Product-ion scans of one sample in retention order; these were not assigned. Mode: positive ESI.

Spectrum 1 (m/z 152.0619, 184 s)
(135.036,100) (106.070,40) (107.055,40) (41.018,20) (93.012,20) (110.039,20) (117.058,20) (134.066,20) (41.919,17) (46.024,17) (46.998,17) (49.020,17) (53.000,17) (56.049,17)

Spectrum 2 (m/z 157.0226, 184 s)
(98.978,100) (74.930,53) (130.069,26) (54.986,20) (71.953,13) (43.019,7) (56.909,7) (70.069,7) (83.048,7) (95.041,7) (103.057,7) (112.058,7) (114.098,7) (116.991,7)

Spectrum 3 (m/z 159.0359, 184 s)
(98.979,100) (54.988,44) (71.953,18) (76.929,18) (95.065,12) (104.062,12) (130.069,12) (131.073,12) (46.993,6) (56.049,6) (74.932,6) (82.056,6) (115.050,6) (116.067,6)

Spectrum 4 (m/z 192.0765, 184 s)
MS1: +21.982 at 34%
(98.063,100) (61.012,82) (56.049,69) (104.057,48) (133.037,28) (68.052,13) (74.028,10) (43.020,9) (87.029,8) (102.056,8) (144.075,8)

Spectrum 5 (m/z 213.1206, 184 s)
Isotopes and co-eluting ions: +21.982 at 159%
(98.063,100) (197.106,62) (56.051,38) (196.093,38) (74.026,25) (61.015,12) (80.059,12) (102.061,12) (104.059,12) (133.047,12) (144.070,12) (150.071,12) (170.046,12) (176.101,12)

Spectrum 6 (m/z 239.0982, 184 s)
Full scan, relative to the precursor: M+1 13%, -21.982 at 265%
(98.976,100) (54.985,9) (116.991,9) (103.060,5) (103.866,5) (119.058,5) (123.094,5) (126.058,5) (127.069,5) (133.047,5) (152.914,5) (151.080,4) (152.126,4) (155.908,4)

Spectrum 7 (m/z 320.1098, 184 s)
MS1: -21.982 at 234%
(188.063,100) (174.044,32) (166.081,25) (152.064,19) (73.023,6) (75.025,6) (81.905,6) (89.040,6) (98.976,6) (136.069,6) (149.050,6) (175.009,6) (203.948,6) (256.964,6)

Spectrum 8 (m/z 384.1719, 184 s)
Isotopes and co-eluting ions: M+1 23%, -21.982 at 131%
(384.169,100) (117.071,50) (188.059,50) (267.130,50) (59.049,25) (115.014,25) (116.100,25) (173.066,25) (174.036,25) (191.076,25) (243.048,25) (260.304,25) (281.149,25) (283.004,25)

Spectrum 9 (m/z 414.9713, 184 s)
(119.087,100) (256.982,36) (280.106,24) (86.099,12) (136.066,12) (147.058,12) (148.916,12) (193.907,12) (221.001,12) (223.137,12) (253.218,12) (273.963,12) (292.898,12) (365.863,12)

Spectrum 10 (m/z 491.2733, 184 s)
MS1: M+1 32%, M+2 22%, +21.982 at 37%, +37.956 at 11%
(86.100,100) (287.156,100) (201.126,75) (184.078,50) (318.210,50) (60.044,25) (117.126,25) (119.089,25) (146.069,25) (153.806,25) (185.987,25) (187.116,25) (203.974,25) (205.138,25)

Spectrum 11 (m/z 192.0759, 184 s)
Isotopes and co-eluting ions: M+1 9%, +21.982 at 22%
(56.051,100) (61.011,87) (104.055,81) (98.063,75) (133.035,22) (68.051,18) (144.068,14) (74.026,13) (43.019,13) (102.056,12) (87.029,9) (84.046,6)

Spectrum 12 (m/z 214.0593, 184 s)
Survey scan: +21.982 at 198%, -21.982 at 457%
(98.061,100) (56.054,80) (61.011,80) (104.059,60) (133.038,40) (197.092,40) (198.110,40) (68.051,20) (76.928,20) (84.044,20) (87.025,20) (97.926,20) (102.061,20) (112.919,20)

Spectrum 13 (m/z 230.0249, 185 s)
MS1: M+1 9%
(124.008,100) (97.993,38) (72.057,19) (84.081,19) (95.025,19) (124.908,19) (129.006,19) (146.923,19) (155.054,19) (130.106,16) (132.123,16) (134.885,16) (135.020,16) (135.177,16)

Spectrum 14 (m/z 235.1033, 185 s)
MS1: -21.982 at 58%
(98.978,100) (133.042,100) (156.071,100) (45.035,50) (68.058,50) (82.029,50) (93.077,50) (106.144,50) (112.052,50) (113.985,50) (124.003,50) (150.133,50) (164.063,50) (192.159,50)

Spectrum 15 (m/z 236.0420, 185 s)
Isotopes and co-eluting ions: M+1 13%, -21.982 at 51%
(98.978,100) (123.069,100) (136.071,100) (74.927,50) (100.052,50) (101.041,50) (119.076,50) (134.091,50) (148.031,50) (157.969,50) (160.121,50) (165.112,50) (175.084,50) (177.146,50)

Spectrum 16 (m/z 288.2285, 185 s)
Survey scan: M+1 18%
(85.030,100) (46.065,8) (106.089,8) (109.102,8) (113.097,8) (124.009,8) (57.073,4) (60.088,4) (61.030,4) (95.897,4) (97.073,4) (127.115,4) (186.028,4) (229.160,4)

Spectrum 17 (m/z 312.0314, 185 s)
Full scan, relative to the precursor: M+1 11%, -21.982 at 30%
(124.011,100) (186.028,76) (136.072,28) (97.994,23) (142.023,11) (230.020,11) (252.009,11) (312.029,11) (59.051,6) (82.955,6) (85.033,6) (97.004,6) (98.976,6) (101.917,6)

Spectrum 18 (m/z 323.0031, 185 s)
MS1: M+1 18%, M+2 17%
(240.993,100) (98.981,66) (73.077,26) (124.008,26) (136.067,13) (169.070,13) (186.035,13) (196.017,13) (217.051,13) (288.184,13) (305.207,13) (306.210,13) (313.172,13) (314.003,13)

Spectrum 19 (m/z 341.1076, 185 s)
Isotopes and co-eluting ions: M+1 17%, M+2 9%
(214.961,100) (192.052,60) (46.072,40) (196.948,40) (241.002,40) (242.004,40) (258.982,40) (264.068,40) (59.060,20) (98.978,20) (108.044,20) (124.011,20) (136.071,20) (154.932,20)

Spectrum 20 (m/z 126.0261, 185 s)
(81.048,100) (113.003,100) (82.049,50) (84.997,50) (109.048,50) (41.046,43) (42.034,43) (43.060,43) (44.033,43) (46.951,43) (50.035,43) (51.976,43) (53.052,43) (54.038,43)

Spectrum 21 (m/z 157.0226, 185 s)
(98.979,100) (74.932,73) (54.988,42) (130.072,34) (71.954,25) (117.058,17) (82.047,8) (97.052,8) (103.041,8) (123.058,8) (140.058,8) (44.046,7) (45.052,7) (49.955,7)

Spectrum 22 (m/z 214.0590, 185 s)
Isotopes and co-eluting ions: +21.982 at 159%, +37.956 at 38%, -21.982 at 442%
(98.978,100) (74.935,50) (112.924,50) (198.110,50) (77.039,25) (128.083,25) (144.013,25) (197.098,25) (72.087,21) (72.875,21) (76.930,21) (81.944,21) (84.072,21) (85.067,21)

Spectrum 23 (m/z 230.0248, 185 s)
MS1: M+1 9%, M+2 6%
(124.011,100) (84.086,34) (96.997,34) (97.993,34) (142.024,34) (82.986,17) (85.087,17) (86.032,17) (92.948,17) (98.958,17) (122.980,17) (142.992,14) (143.992,14) (145.077,14)

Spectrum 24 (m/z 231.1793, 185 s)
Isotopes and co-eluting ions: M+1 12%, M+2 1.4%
(72.083,100) (55.055,22) (86.099,12)

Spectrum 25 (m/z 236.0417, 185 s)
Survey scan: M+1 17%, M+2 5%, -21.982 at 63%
(86.103,100) (120.086,100) (177.139,100) (72.083,50) (87.043,50) (92.976,50) (100.043,50) (123.074,50) (136.069,50) (151.118,50) (160.096,50) (162.119,50) (190.166,50) (145.920,43)

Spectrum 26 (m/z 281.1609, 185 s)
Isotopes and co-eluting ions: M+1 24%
(152.076,100) (98.978,39) (136.064,39) (134.063,23) (149.029,23) (151.031,23) (198.983,23) (219.158,23) (86.099,16) (150.033,16) (59.062,8) (63.039,8) (83.916,8) (91.059,8)

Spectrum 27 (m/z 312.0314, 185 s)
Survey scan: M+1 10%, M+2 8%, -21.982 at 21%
(186.031,100) (124.011,91) (136.069,34) (230.020,20) (252.007,20) (97.992,14) (138.025,14) (142.018,14) (149.074,14) (157.087,14) (180.103,14) (42.906,7) (59.061,7) (82.984,7)

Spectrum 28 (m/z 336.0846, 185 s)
(124.011,100) (186.037,100) (83.968,50) (98.975,50) (104.051,50) (146.071,50) (168.067,50) (227.851,50) (234.923,50) (277.215,50) (279.149,50) (284.801,50) (298.245,50) (312.344,50)

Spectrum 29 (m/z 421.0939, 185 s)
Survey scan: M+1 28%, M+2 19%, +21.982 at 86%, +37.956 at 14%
(186.031,100) (124.012,60) (230.020,60) (256.979,60) (338.988,60) (333.068,40) (43.005,20) (59.063,20) (84.051,20) (93.899,20) (97.994,20) (104.999,20) (134.062,20) (148.135,20)

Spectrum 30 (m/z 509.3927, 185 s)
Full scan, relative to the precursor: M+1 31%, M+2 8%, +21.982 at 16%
(184.081,100) (186.031,16) (86.096,8) (104.992,8) (124.014,8) (161.131,8) (172.937,8) (185.126,8) (231.096,8) (232.270,8) (269.986,8) (276.993,8) (313.995,8) (347.788,8)

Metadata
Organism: Homo sapiens
Mass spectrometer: ABI Sciex 6600 TripleTOF
Preparation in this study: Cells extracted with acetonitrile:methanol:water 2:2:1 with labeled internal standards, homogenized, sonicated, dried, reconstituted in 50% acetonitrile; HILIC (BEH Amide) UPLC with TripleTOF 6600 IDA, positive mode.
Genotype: YEATS6 knockdown
Material: breast cancer cells
Strain: MCF-7
This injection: sample source: MCF-7 cell; chromatography: Reversed phase; ACQUITY UPLC BEH Amide (100 x 2.1mm,1.7um)
Data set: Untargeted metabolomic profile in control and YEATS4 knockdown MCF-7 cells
